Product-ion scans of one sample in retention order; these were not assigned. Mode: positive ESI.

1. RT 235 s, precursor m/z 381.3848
381.384/1000
336.330/271
364.342/152
190.949/66
172.939/50
319.290/17

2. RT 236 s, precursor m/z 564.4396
564.438/1000
496.339/378
496.372/359
184.073/116
478.365/102
453.335/90
496.433/75
414.268/63
478.331/41
104.108/39
381.399/39
283.178/22
478.396/16
461.364/13
381.298/13
435.316/13

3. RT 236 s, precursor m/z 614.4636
614.462/1000
177.090/490
564.436/385
555.164/112
415.233/79
133.065/67
496.373/43
555.337/39
496.330/36
414.273/34

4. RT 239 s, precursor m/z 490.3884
435.170/1000
477.220/555
229.002/423
490.387/416
100.113/386
183.041/235
379.106/152
417.167/152
165.031/115
361.102/103
472.387/97
477.387/66
477.404/66
159.017/65
477.307/63
477.289/53
417.147/52
391.284/38

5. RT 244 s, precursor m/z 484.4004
484.398/1000
439.339/656
351.324/336
333.316/306
456.365/195
415.272/186
335.330/137
361.310/104
395.345/104
421.330/102
443.354/80
456.396/73
467.322/59
315.305/47
395.370/41
379.323/39
165.169/34
414.268/34

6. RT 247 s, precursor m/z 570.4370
570.437/1000
177.091/762
371.206/107
133.064/87

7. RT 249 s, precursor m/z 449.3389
413.266/1000
59.062/980
436.341/841
391.283/659
149.023/621
449.340/525
279.160/167
167.033/112
411.976/50
167.046/37

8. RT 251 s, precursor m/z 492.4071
102.128/1000
492.403/516
363.172/313
475.295/304
419.236/187
307.108/138
251.047/100
391.297/65
60.082/38
149.020/37

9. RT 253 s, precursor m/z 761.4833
761.485/1000
219.174/785
606.448/247
184.073/135
744.461/100
701.394/81
179.107/44
743.537/29
614.173/28
701.419/28
688.387/25

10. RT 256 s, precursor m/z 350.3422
350.339/1000
348.327/253
331.224/121
112.075/75
348.267/71
348.221/53
69.072/51
348.340/35
86.096/35
315.231/34

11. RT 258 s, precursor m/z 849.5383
786.518/1000
849.540/777
773.519/248
608.260/241
786.596/205
766.419/88
219.175/83
184.073/73
664.326/49
720.393/41
773.577/39
514.216/36
786.370/34
163.114/31

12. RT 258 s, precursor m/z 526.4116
177.090/1000
526.411/807
327.183/220
133.063/195
184.075/47
509.403/36
508.384/30

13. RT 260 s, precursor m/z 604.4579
602.415/1000
543.343/503
586.447/74
580.438/66
545.341/38
397.365/35
334.241/32

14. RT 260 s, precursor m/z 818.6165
800.578/1000
184.072/770
604.434/42
602.414/31

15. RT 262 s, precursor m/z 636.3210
606.453/1000
619.295/911
589.285/113
588.449/104
184.073/84
636.323/74
563.230/39

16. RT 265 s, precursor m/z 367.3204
367.319/1000
326.342/311
220.971/41
280.097/36
309.224/20
88.113/19
309.251/17
322.315/16
129.069/14
127.083/14
326.239/12
325.022/12
284.294/12
279.095/11
199.143/10
84.080/10
280.164/10
266.152/10

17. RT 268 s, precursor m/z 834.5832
816.573/1000
834.586/820
184.073/193
798.566/46

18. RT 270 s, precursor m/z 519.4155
483.345/1000
519.414/321
361.325/145
483.133/78
468.317/56
483.307/52
129.100/49
59.061/40
347.287/37
312.327/34
461.348/33

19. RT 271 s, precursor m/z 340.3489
338.341/1000
340.348/405
321.316/230
303.305/107
323.323/71
296.330/46
149.131/34

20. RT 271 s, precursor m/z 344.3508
344.350/1000
338.341/272
340.348/237
327.078/57
323.323/54
321.312/53
305.309/28
303.308/18
340.382/12
261.256/10

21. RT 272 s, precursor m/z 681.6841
344.350/1000
338.341/442
681.684/201
321.315/135
303.305/85
675.675/37

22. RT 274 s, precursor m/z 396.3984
338.343/1000
59.062/341
321.315/168
303.306/102
396.397/72

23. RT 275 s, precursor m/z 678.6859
340.349/1000
339.346/967
678.688/854
338.342/389
341.353/360
322.319/138
323.323/125
341.093/111
435.345/69
418.162/66
304.309/63
305.311/62
618.179/62
435.405/60
321.316/54
184.073/46
324.326/39
303.307/35

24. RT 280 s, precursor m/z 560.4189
417.160/1000
473.221/274
560.423/219
361.099/132
147.021/107
165.032/102
305.034/74
147.117/67
88.113/66
229.002/59
361.193/58
210.992/37

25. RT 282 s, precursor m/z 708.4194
708.415/1000
88.114/176
679.363/122
621.309/8

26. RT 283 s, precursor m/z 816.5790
816.576/1000
184.073/137
772.548/103
798.564/21
813.963/6
782.569/6

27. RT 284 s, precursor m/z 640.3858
623.317/1000
511.193/224
567.256/200
510.190/116
566.253/50
455.130/45
622.315/38
454.127/36

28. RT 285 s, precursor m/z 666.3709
666.370/1000
621.312/992
509.186/103
565.248/73

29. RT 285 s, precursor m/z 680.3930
621.311/1000
666.369/271
509.186/184
59.062/132
565.247/112
453.123/54
622.313/43
433.154/37

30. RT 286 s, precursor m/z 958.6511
621.310/1000
958.645/416
680.368/307
565.247/99
509.185/99

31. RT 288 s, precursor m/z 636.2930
594.450/1000
621.312/142
619.183/69
565.243/52
509.184/46
576.456/45
397.378/40
576.431/38

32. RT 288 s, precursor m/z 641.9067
624.321/1000
625.323/717
512.195/208
568.259/163
511.192/126
569.260/74
513.196/71
594.449/66
456.134/59
567.252/47
623.324/45
455.128/38
336.181/37
224.055/33
280.120/33

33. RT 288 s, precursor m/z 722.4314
722.429/1000
621.311/571
102.128/232
509.184/48
565.250/34

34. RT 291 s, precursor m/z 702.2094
509.185/1000
621.311/525
702.213/489
453.122/472
355.070/312
371.102/301
223.054/287
445.121/220
429.089/219
565.248/211
279.115/191
359.028/152
644.298/117
397.059/107
271.205/102
299.062/101
335.176/101
667.178/68

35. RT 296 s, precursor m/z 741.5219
282.280/1000
283.283/710
682.478/300
184.074/212
656.177/135
350.345/130
558.487/125
659.267/121
723.512/111
351.346/85
362.281/57
621.412/47
640.127/38
628.433/38
300.291/33

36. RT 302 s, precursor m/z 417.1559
417.154/1000
376.372/310
147.116/245
335.185/234
165.031/164
279.117/160
159.081/121
215.145/94
147.017/77
229.154/48
223.059/48
175.072/42

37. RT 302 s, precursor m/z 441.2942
441.300/1000
391.282/729
436.342/706
149.022/428
279.159/233
419.315/120
167.035/105
88.113/95
364.199/34

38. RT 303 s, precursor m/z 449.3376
59.062/1000
449.339/657
441.298/537
436.347/120
391.288/109
431.391/77
315.156/33

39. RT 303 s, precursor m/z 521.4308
521.431/1000
417.159/878
449.338/759
59.063/419
441.302/262
184.075/174
147.020/161
433.367/156
361.095/155
165.031/90
305.031/84
147.117/83
102.125/58
57.071/54
431.384/53
210.987/46
504.316/43
449.393/41

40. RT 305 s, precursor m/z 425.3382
413.266/1000
354.373/627
425.340/211
301.142/86
284.298/69

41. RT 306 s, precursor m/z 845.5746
845.581/1000
717.556/581
184.073/187
616.183/32
219.174/27
786.476/26
662.478/25
179.106/23
455.313/21
413.263/20

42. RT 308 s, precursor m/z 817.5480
758.568/1000
688.396/781
184.073/639
675.543/330
219.174/277
632.332/251
576.272/222
744.460/221
800.523/134
163.112/111
470.230/109
698.526/106
526.289/101
185.076/71
799.566/65
639.458/58
179.107/57
364.188/45

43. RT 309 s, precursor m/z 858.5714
858.566/1000
817.570/843
673.519/312
688.396/187
184.073/74
744.462/68
632.337/68
576.268/60
758.565/55
800.572/54
59.062/35
219.173/32
800.521/30
387.290/28

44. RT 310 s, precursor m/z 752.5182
697.525/1000
638.453/428
752.522/362
514.459/288
184.072/96

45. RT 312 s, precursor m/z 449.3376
391.282/1000
59.062/965
149.024/891
436.343/702
449.337/522
436.366/200
279.159/194
417.153/121
167.032/106
350.345/55
279.117/49

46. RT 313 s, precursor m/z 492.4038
458.424/1000
417.160/271
102.127/221
419.231/164
487.238/146
325.311/118
475.300/96
165.028/92
363.175/89
487.374/73
458.460/68
417.185/56
149.031/47
274.202/46
391.300/44
361.091/42
307.113/39

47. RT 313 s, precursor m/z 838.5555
824.576/1000
838.556/609
765.504/167
641.513/121
184.073/77
779.477/72
655.492/44
774.566/39

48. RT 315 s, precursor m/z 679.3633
599.504/1000
679.365/656
59.062/115
313.274/92
619.183/64

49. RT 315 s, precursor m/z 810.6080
796.548/1000
705.554/257
810.600/248
184.074/192
737.478/35

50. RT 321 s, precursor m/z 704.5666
704.568/1000
184.073/300
625.520/247
185.076/130
186.077/104
616.179/97
339.289/29
557.167/19
187.080/14
676.241/10
124.998/9

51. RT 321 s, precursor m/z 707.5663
704.570/1000
707.568/988
648.494/259
184.073/223
524.501/132
625.525/88
185.077/82
186.077/72
616.175/53

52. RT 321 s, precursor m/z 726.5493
726.554/1000
707.567/814
704.566/307
648.495/252
524.498/134
667.479/133
543.491/99
184.074/85
666.474/50
542.483/43
500.490/33
644.340/33
707.496/29
707.435/27
681.382/27
648.531/25

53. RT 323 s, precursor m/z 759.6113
754.540/1000
701.560/669
184.073/514
618.461/63
219.175/31

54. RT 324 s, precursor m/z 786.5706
786.582/1000
772.549/573
575.504/236
184.074/196
313.274/80
337.275/71
768.552/66
339.291/43
311.259/33
601.520/31
593.513/25
350.170/23
600.507/17

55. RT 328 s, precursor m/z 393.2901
352.357/1000
388.353/561
149.023/350
150.027/194
151.027/161
393.291/131
371.313/44
114.133/43
348.326/38

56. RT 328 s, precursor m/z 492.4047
429.373/1000
492.405/357
461.402/305
447.350/182
102.128/159
478.395/140
475.298/123
363.172/122
433.357/117
165.090/111
205.118/88
149.023/84
419.232/80
461.356/42
163.111/38
307.187/34
478.449/32
461.257/32

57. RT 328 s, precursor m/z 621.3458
621.346/1000
429.371/221
492.443/159
415.178/63
492.405/51
509.184/44
447.342/41
565.240/30
370.362/24
461.397/23
229.095/22
419.233/21
363.179/21
478.390/18
239.085/17
251.045/17
433.358/16
225.066/16

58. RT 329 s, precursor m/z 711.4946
701.558/1000
652.467/599
528.474/357
184.072/122
708.416/105
708.570/54
59.062/52
708.446/38

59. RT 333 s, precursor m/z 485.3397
485.340/1000
149.023/709
391.286/524
383.331/333
191.069/235
279.155/208
479.391/186
209.079/133
433.360/133
419.348/116
479.370/93
467.365/92
167.032/91
241.184/88
279.164/71
419.355/58
151.171/35
59.064/33

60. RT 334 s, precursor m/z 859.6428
826.534/1000
413.265/303
808.581/237
643.469/203
767.458/169
859.631/99
798.563/95
780.550/69
184.073/62
469.361/34

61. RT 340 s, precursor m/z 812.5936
219.175/1000
754.538/376
812.594/248
184.073/108
203.144/65
801.550/62

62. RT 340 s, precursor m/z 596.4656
596.461/1000
439.200/540
551.330/509
369.350/395
495.264/262
147.113/87
149.145/82
383.138/75
578.438/69
578.452/69
370.378/55
161.141/48
551.366/45
228.123/43
193.190/40
123.113/32
189.165/26

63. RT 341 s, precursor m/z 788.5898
752.518/1000
730.535/338
693.447/150
569.451/148
788.596/138
184.072/132
719.567/117
547.469/43

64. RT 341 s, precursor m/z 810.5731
730.536/1000
752.517/937
184.073/384
788.596/364
693.448/166
569.459/148
719.572/122
547.475/60
625.520/55
627.492/39

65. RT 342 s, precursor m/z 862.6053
842.578/1000
804.553/689
862.603/167
184.073/98

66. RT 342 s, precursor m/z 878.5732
878.561/1000
804.552/435
842.580/111
184.073/99
601.518/87
862.601/77
695.493/57
819.487/55
861.549/25
694.486/22
818.501/21
860.615/20
536.505/18
862.541/15

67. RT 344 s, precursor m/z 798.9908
572.523/1000
554.513/854
734.572/700
184.073/182
536.503/165
282.278/154
616.181/57
300.286/55
264.269/49
716.565/38
715.572/34
272.256/31

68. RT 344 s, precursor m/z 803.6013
219.174/1000
220.177/757
786.530/250
221.180/168
620.471/109
744.465/107
184.073/53

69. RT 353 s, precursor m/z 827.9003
792.554/1000
184.073/401
809.590/213
807.571/213
806.571/197
645.484/191
769.478/161
808.572/60
185.076/34

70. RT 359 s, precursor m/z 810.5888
810.590/1000
184.073/188
808.576/150
185.076/41
186.078/32
187.080/7
807.992/6

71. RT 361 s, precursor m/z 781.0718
184.073/1000
768.555/988
185.076/67

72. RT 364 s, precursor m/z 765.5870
624.506/1000
729.591/219
184.073/218
623.502/75
337.274/46
338.277/44
707.540/41

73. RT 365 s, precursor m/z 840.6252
782.569/1000
840.614/298
184.072/165
765.530/98
624.506/87

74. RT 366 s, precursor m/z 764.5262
756.555/1000
184.074/733
764.532/572
623.504/355

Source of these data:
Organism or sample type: Mus musculus
This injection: treatment: maternal Western high-fat diet, no BPA; material: plasma; time: 10 months
Data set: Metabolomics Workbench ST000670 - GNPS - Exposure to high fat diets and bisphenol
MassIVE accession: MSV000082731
